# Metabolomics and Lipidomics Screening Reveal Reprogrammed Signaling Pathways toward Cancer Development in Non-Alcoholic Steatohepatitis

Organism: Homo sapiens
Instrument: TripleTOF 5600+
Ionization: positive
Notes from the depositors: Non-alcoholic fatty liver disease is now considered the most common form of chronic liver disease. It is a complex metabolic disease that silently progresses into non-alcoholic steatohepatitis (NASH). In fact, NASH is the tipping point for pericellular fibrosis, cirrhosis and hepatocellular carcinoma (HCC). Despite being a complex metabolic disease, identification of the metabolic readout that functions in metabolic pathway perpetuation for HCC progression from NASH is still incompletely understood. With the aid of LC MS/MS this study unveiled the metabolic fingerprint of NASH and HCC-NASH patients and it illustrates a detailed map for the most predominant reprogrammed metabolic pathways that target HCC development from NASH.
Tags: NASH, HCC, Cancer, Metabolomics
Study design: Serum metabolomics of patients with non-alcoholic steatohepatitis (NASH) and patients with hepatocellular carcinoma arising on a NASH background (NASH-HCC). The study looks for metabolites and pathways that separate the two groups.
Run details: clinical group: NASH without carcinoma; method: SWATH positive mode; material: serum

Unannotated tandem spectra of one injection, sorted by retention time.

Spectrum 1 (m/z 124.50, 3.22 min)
55.0262/17
55.0534/15
56.0488/18
58.0641/93
59.0486/36
59.0710/20
60.0456/15
61.0274/13
65.0381/20
69.0670/9
70.0643/60
71.0644/8
72.0793/15
73.0624/10
77.0382/18
79.0516/9
82.0393/8
83.0520/7
84.0433/56
84.0797/20
86.0949/49
91.0534/26
93.0325/7
94.0401/14
95.0484/9
109.0100/7
109.1010/8
110.0345/27
114.0643/14
116.0684/12
117.0639/9
118.0860/100
119.0348/53
119.0862/14
120.0288/8
121.0309/8

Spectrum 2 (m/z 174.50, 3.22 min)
59.0582/7
65.0372/5
70.0641/23
77.0382/12
84.0425/7
84.0801/6
85.0277/6
91.0532/46
92.0562/6
95.0476/15
103.0373/8
107.0468/10
116.0693/7
118.0666/5
118.0872/7
119.0491/44
123.0448/46
126.0306/8
130.0874/6
135.0456/6
136.0762/100
137.0467/11
137.0788/9
141.0423/18
147.0445/18
149.0239/9
152.0101/16
157.0970/29
158.0980/7
160.0968/5
162.1129/37
163.1157/5
165.0547/42
166.0564/7
169.0368/45
171.0796/8

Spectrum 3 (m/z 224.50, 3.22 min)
57.0700/12
69.0704/13
70.0655/15
77.0397/12
79.0554/11
80.9480/18
91.0546/12
93.0704/11
119.0873/12
121.0302/14
129.0698/28
133.1034/12
141.0423/11
142.0859/14
144.1019/28
145.1030/17
149.0253/59
157.0986/14
159.0668/21
164.9204/21
165.0548/13
169.0362/51
170.0385/12
177.1284/14
182.0883/11
191.0130/22
203.0535/87
203.1454/17
204.0637/34
205.0710/15
205.1598/100
207.0321/17
214.0909/11
219.0242/14
219.1777/32
220.1823/40

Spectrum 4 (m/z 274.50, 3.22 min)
57.0703/4
80.9484/5
82.9446/2
96.9225/3
104.1087/5
121.0283/5
124.9986/5
135.0028/3
137.0466/6
149.0235/100
150.0264/11
150.0766/4
159.0302/4
161.0972/3
164.9202/7
175.1115/3
180.8967/3
201.0433/2
203.0524/10
204.0607/3
205.0859/8
207.0291/4
213.0015/6
221.0210/4
226.0461/16
227.0521/2
234.9818/5
235.2044/2
239.1470/2
250.9531/3
253.1867/2
255.1649/3
258.1128/9
259.1236/3
270.2764/3
272.1703/4

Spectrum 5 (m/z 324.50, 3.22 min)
69.0695/9
80.9465/14
96.9207/13
135.0023/19
136.0735/12
137.0466/21
142.9358/25
150.9776/11
159.0259/70
164.9175/60
165.0529/12
169.0302/20
175.0024/12
176.0670/22
180.8947/35
182.0802/16
191.0295/11
196.8692/13
197.1045/14
197.9264/31
199.1665/10
199.9219/10
203.0502/100
204.0584/18
207.0294/15
212.9954/12
215.0270/10
226.0434/63
227.0470/13
234.9818/13
242.0206/30
270.9603/16
280.0862/11
301.1424/21
306.8502/11
318.1046/9

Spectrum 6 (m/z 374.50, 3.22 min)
73.0458/23
80.9476/5
133.0080/5
147.0644/8
149.0229/31
164.9205/14
180.8928/11
182.0815/7
191.0377/6
196.8667/6
199.9233/7
203.0517/41
204.0609/14
207.0316/7
213.0004/5
226.0450/38
234.9798/6
242.0183/10
250.9666/9
266.9974/58
267.9967/16
268.9982/10
269.9982/5
270.9657/5
281.0513/14
285.0089/6
351.9326/8
354.9088/7
355.0678/100
355.2079/7
356.0707/40
357.0688/20
358.0682/8
359.0586/6
371.0999/50
372.1034/18

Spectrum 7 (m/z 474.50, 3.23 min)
73.0467/10
147.0650/28
149.0448/13
164.9195/14
180.8962/14
207.0320/33
221.0852/34
222.0852/14
223.0829/8
226.0427/49
234.9844/8
242.0192/20
281.0535/21
282.0567/8
295.1061/31
341.0204/100
342.0191/38
343.0153/21
352.8927/10
369.1239/46
370.1258/14
371.1223/9
372.1287/9
429.0930/65
430.0915/40
431.0892/15
432.0923/11
445.1222/91
446.1214/31
447.1203/23
448.1268/12
449.1328/10
459.1780/19
460.1778/9
462.1475/20
464.1466/10

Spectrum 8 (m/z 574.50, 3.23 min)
112.8930/58
114.8897/32
180.8953/38
196.8659/54
203.0510/45
221.0891/39
222.0890/54
226.0465/100
242.0135/59
250.9576/79
254.8178/40
257.9921/37
286.9346/48
338.8034/55
350.8968/49
355.0686/44
364.9333/50
368.8842/38
370.8676/44
370.9198/38
376.9155/77
383.9501/36
392.7063/39
398.7578/46
399.9255/40
404.8197/34
408.8620/60
414.7127/30
415.9044/47
452.8138/32
528.8346/46
546.7451/31
551.2187/31
554.5858/31
554.8342/35
557.0796/47

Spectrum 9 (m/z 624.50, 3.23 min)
112.8950/5
147.0677/4
203.0529/7
221.0847/23
222.0847/5
226.0367/6
242.0182/10
267.0042/13
281.0580/9
282.0535/8
295.1121/7
355.0710/85
356.0753/34
357.0702/31
358.0697/8
359.0732/6
371.1039/9
376.9203/7
392.8810/5
400.9675/10
415.0404/9
428.8854/5
430.7037/4
448.8148/7
450.8546/6
490.0650/4
504.9807/6
508.8154/5
556.9135/5
610.1843/100
611.1865/67
612.1859/49
613.1846/21
614.1812/7
615.1320/5
616.1491/5

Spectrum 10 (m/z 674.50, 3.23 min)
112.8925/45
219.0290/29
221.0873/38
226.0484/86
238.8568/23
283.0545/23
341.0150/92
342.0216/36
343.0212/55
355.0695/77
369.1226/23
376.9164/29
384.9510/23
392.8714/30
429.0919/100
430.0903/91
444.7939/25
462.9667/39
470.6866/26
483.9453/26
525.8806/34
586.7463/29
604.9193/29
614.7188/30
615.7626/30
620.8434/45
622.6925/30
637.7632/23
642.6943/61
644.6864/23
656.8015/38
662.7250/23
662.8704/62
666.6499/23
667.6530/31
668.8541/23

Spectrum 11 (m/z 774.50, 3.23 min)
112.8937/13
114.8906/9
219.0240/34
242.0227/13
281.0523/18
341.0233/11
429.0904/24
434.6839/10
497.9948/10
503.1055/24
546.8970/11
568.7226/11
600.7100/11
620.6819/17
630.8419/17
633.7624/12
636.7971/12
663.6742/12
673.7644/18
675.7270/12
678.5051/12
680.7791/18
696.5528/12
721.8244/12
726.6603/9
737.0002/25
740.6238/9
750.7363/14
752.8377/13
758.2202/100
759.2337/76
760.2125/35
760.2523/10
761.2200/13
762.2336/38
764.2181/13

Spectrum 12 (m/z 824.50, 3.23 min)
112.8936/69
114.8898/36
203.0521/34
219.0223/64
226.0427/71
242.0182/71
257.9918/57
355.0757/37
510.8017/35
572.7238/38
573.7991/38
582.7509/38
623.8031/59
624.7311/49
656.7219/40
658.5761/40
659.8959/91
660.6435/40
660.9557/40
685.6972/41
700.7708/42
707.8016/42
711.6918/42
730.7224/42
736.6437/43
754.7608/97
775.7231/55
796.6099/66
802.8599/100
804.8058/56
810.3895/51
815.7120/34
817.2168/56
818.6708/45
818.8527/34
819.6772/90

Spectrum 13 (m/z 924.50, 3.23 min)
112.8982/19
114.8930/7
226.0533/4
242.0178/8
430.0853/11
624.5334/26
672.6835/13
674.5674/27
724.6196/28
729.8217/14
738.4233/28
742.7892/28
754.4039/14
770.4929/14
820.5912/51
831.6520/30
866.5877/15
867.7022/30
879.7032/8
892.7441/8
897.7048/8
901.8561/100
906.2977/46
907.2755/23
908.2352/23
908.2607/23
919.0540/8
921.9805/59

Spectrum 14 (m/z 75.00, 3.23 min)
51.0226/2
52.0269/1
53.0023/13
53.0381/5
54.0014/2
55.0540/3
56.0509/6
57.0584/2
58.0677/1
58.8752/3
59.0514/100
60.0450/64
61.0129/1
61.0376/30
65.0375/8
67.0554/5
69.0458/17
69.0701/2
70.0650/13
72.0841/3
73.0653/5

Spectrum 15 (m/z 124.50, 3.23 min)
55.0301/20
55.0556/18
56.0496/28
57.0576/15
58.0655/100
59.0495/67
59.0727/25
60.0440/10
61.0324/19
65.0395/35
67.0550/11
68.0501/11
69.0710/22
70.0659/64
71.0624/18
72.0822/19
73.0666/14
77.0386/24
79.0547/14
82.0411/14
84.0455/73
84.0816/32
86.0974/69
91.0546/41
92.0528/10
93.0499/11
94.0402/13
105.0708/15
110.0351/29
114.0662/13
116.0696/10
117.0661/11
118.0882/77
119.0343/69
120.0249/14
121.0288/22

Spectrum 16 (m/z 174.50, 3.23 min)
65.0397/7
69.0694/7
70.0660/23
77.0395/14
84.0448/6
84.0807/9
85.0295/6
91.0547/53
93.0660/6
95.0506/23
103.0403/6
107.0505/7
115.0561/6
118.0882/8
119.0497/45
123.0454/52
126.0324/10
128.0624/7
130.0519/6
130.0845/9
135.0455/7
136.0767/100
137.0514/11
137.0818/13
141.0412/23
147.0445/21
149.0244/11
152.0094/16
157.0992/29
159.0736/6
162.1139/42
163.0506/11
165.0556/53
166.0596/8
169.0368/58
170.0986/7

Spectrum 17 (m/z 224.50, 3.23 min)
69.0701/10
80.9485/21
90.9772/10
91.0542/10
111.1169/21
117.0725/11
129.0688/14
133.1013/11
141.0029/12
142.0878/16
144.1027/27
145.1058/11
149.0248/45
157.0959/12
159.0655/17
164.9208/17
165.0567/11
169.0374/53
176.0681/12
177.1281/16
180.8955/11
191.0172/21
202.1178/11
203.0541/100
203.1428/21
204.0637/46
205.0670/11
205.1602/89
206.1660/23
207.0329/18
207.1716/12
215.0219/11
217.1100/11
217.1984/12
219.1778/47
220.1832/42

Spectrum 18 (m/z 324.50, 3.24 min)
80.9462/22
96.9196/14
112.8931/10
135.0010/24
142.9363/37
159.0250/64
164.9194/48
165.0534/15
169.0357/17
174.9956/15
176.0661/23
180.8933/19
182.0800/18
183.0797/14
191.0253/24
192.0362/14
196.8664/20
197.9297/17
199.1684/17
203.0512/100
204.0591/31
207.0380/12
212.9964/16
216.9213/11
225.0586/12
226.0447/74
234.9808/22
242.0168/18
272.9525/11
280.1026/11
280.9739/14
281.0505/13
284.0057/15
292.9378/12
301.1388/29
302.1176/12

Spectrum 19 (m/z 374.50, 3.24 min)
73.0452/47
74.0464/7
80.9472/10
96.9201/11
129.0556/8
135.0011/8
147.0633/7
149.0230/43
164.9189/23
173.0425/6
176.0634/13
180.8930/22
182.0844/9
199.9197/16
203.0524/54
204.0604/15
225.0544/7
226.0460/48
234.9795/9
242.0180/13
250.9675/23
252.9648/10
266.0179/7
266.9980/94
267.9993/34
268.9948/22
281.0510/17
282.0472/7
285.0099/10
341.0897/6
355.0693/100
356.0745/35
357.0734/33
358.0630/6
371.1014/57
372.1062/23

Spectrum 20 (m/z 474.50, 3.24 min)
73.0466/29
112.8938/10
147.0659/39
164.9219/14
180.8945/20
196.8683/10
207.0331/49
221.0839/51
222.0870/13
222.8821/11
226.0438/54
234.9843/19
238.8492/10
242.0177/18
281.0522/39
282.0511/11
295.1064/33
296.1056/14
297.1059/10
324.9890/11
341.0168/100
342.0208/43
343.0150/30
344.0185/17
368.8743/16
369.1253/52
429.0916/92
430.0895/32
431.0910/27
433.0719/11
445.1202/82
446.1249/32
447.1217/34
448.1271/14
456.7130/10
459.1775/17

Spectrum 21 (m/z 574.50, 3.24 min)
112.8983/46
164.9237/51
176.0699/31
180.8941/33
196.8705/64
203.0532/45
219.0263/33
221.0823/85
222.8829/24
226.0469/91
228.9602/25
234.9867/57
242.0196/100
250.9541/52
272.7957/35
280.8511/31
281.0533/33
286.9342/34
306.8563/45
320.9090/29
322.8256/27
324.9259/25
352.8747/39
354.9192/44
367.9773/31
369.1197/36
383.9516/25
390.9305/57
394.8024/28
402.9733/47
412.8797/47
428.8678/34
454.7281/40
528.7505/32
534.2038/27
551.2253/27

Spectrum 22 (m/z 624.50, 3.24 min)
180.8931/7
203.0544/7
221.0846/23
222.0848/12
222.8771/5
226.0428/11
238.8543/6
242.0181/7
250.9560/6
267.0004/16
281.0544/15
282.0425/7
282.8376/5
341.0171/9
350.9072/7
355.0694/99
356.0717/28
357.0663/18
367.9800/6
392.8742/6
398.7500/7
400.9824/13
401.9866/12
415.0378/11
446.9828/6
452.8869/10
482.7220/5
489.0606/9
556.8715/6
589.9045/6
610.1869/100
611.1934/53
612.1823/62
613.1922/17
615.1959/10
620.6925/6

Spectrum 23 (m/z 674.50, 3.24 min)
112.8927/16
147.0648/13
203.0538/16
207.0286/26
219.0213/33
221.0813/19
226.0444/22
242.0174/33
292.9393/19
341.0180/66
342.0202/45
355.0688/32
356.0526/19
371.0830/16
408.8534/15
428.0260/13
429.0908/100
430.0882/41
431.0706/27
434.8715/15
438.8364/27
447.8909/14
468.8850/14
472.8285/21
494.8358/14
524.7800/15
526.7604/17
560.9026/19
561.9116/27
572.7712/16
577.8588/16
590.8550/32
595.9016/16
638.8157/16
651.8414/13
670.5937/13

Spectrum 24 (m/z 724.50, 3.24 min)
112.8969/33
203.0524/33
204.0611/35
219.0286/29
226.0427/29
242.0232/46
356.7648/25
395.3722/26
426.8347/95
508.8470/59
526.6905/30
528.6434/30
542.7371/53
546.5932/31
553.9175/100
565.8702/31
583.7638/24
588.6087/32
595.7568/32
616.6109/32
616.7161/32
617.8494/24
620.7910/73
640.6445/74
668.7482/42
674.7728/51
677.7733/26
684.6992/51
700.7933/35
704.7092/61
708.5382/35
709.7078/70
711.7123/35
712.7660/26
713.8484/35
720.7700/35

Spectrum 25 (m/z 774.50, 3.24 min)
112.8973/26
203.0528/18
219.0318/31
242.0121/17
342.0135/12
426.8085/21
429.0938/19
457.8865/14
488.6515/15
492.6674/11
508.8007/11
531.8107/15
543.8365/16
574.7636/24
580.7261/18
582.8565/12
597.9821/12
598.7249/21
608.5508/17
663.8270/17
678.8546/13
696.7433/27
707.7866/18
708.8691/22
712.7386/36
716.6735/18
734.7515/18
741.8463/30
758.2061/60
758.2507/28
759.2318/100
759.7273/23
760.2089/40
760.6151/23
766.6534/21
772.2814/47

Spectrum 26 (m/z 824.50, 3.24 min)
112.8942/37
203.0538/46
219.0240/51
226.0434/42
383.1115/41
465.7954/40
522.5803/47
619.8344/46
639.8441/46
655.8283/35
656.5192/47
662.4924/35
698.7610/48
740.6161/37
741.7619/100
746.6469/100
754.4738/50
754.7414/38
772.1990/38
778.5734/64
787.7858/39
800.5208/39
803.7085/52
803.8926/65
804.8619/98
807.1713/52
809.6286/52
810.4360/79
810.6737/52
810.7340/39
811.2006/39
812.4640/39
814.4417/91
814.5966/39
816.3571/39
818.3516/39

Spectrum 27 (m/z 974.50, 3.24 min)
112.8938/51
114.8925/15
242.0222/22
770.6418/26
774.4178/26
814.3933/54
834.5543/55
841.7377/41
848.1168/42
856.6886/28
880.3903/42
884.6779/42
894.5848/14
904.0756/100
907.7182/43
913.6078/14
915.5083/58
916.5298/14
922.6281/87
930.1156/14
933.7067/58
934.8247/15
935.9001/29
946.5670/58
953.2089/59
953.5795/44
954.3079/29
956.7132/44
957.4472/15
958.5837/15
959.6855/45
963.5089/29
967.5240/15
969.5413/59
969.5765/74
969.7216/44

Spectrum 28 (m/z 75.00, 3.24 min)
50.0151/1
51.0222/3
53.0004/10
53.0377/3
55.0533/7
56.0502/5
57.0317/1
57.0567/3
58.0624/1
59.0519/100
59.8614/2
60.0428/51
60.8494/1
61.0356/35
62.0159/2
63.9953/5
65.0401/6
66.0434/3
67.0486/2
68.0491/2
69.0421/12
70.0623/4
72.0425/1
72.0800/2
73.0618/1

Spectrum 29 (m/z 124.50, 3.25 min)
51.0211/9
55.0279/22
55.0548/15
56.0492/23
57.0564/7
58.0645/100
59.0490/35
59.0706/20
60.0455/10
61.0312/11
65.0379/24
67.0280/7
69.0686/24
70.0642/51
71.0573/11
72.0812/17
73.0648/13
77.0379/22
79.0521/11
81.0363/9
82.0387/13
83.0575/7
84.0439/52
84.0797/27
86.0960/67
91.0537/33
92.0242/7
94.0394/10
95.0485/6
110.0336/43
111.0406/7
114.0635/10
116.0712/7
118.0859/71
119.0351/41
121.0254/9

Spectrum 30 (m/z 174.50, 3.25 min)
59.0600/8
60.0806/6
70.0646/30
77.0380/14
84.0805/9
85.0288/10
91.0535/51
95.0487/24
103.0378/13
107.0477/11
116.0705/7
118.0855/14
119.0486/42
120.0559/9
123.0442/50
126.0292/8
130.0866/8
135.0436/7
136.0764/100
137.0465/17
137.0780/8
141.0386/24
143.1147/7
145.0531/8
147.0444/23
149.0224/14
152.0087/14
157.0979/39
158.0980/7
162.1135/47
163.0393/7
163.1181/7
165.0567/53
166.0620/7
169.0364/55
171.1105/7
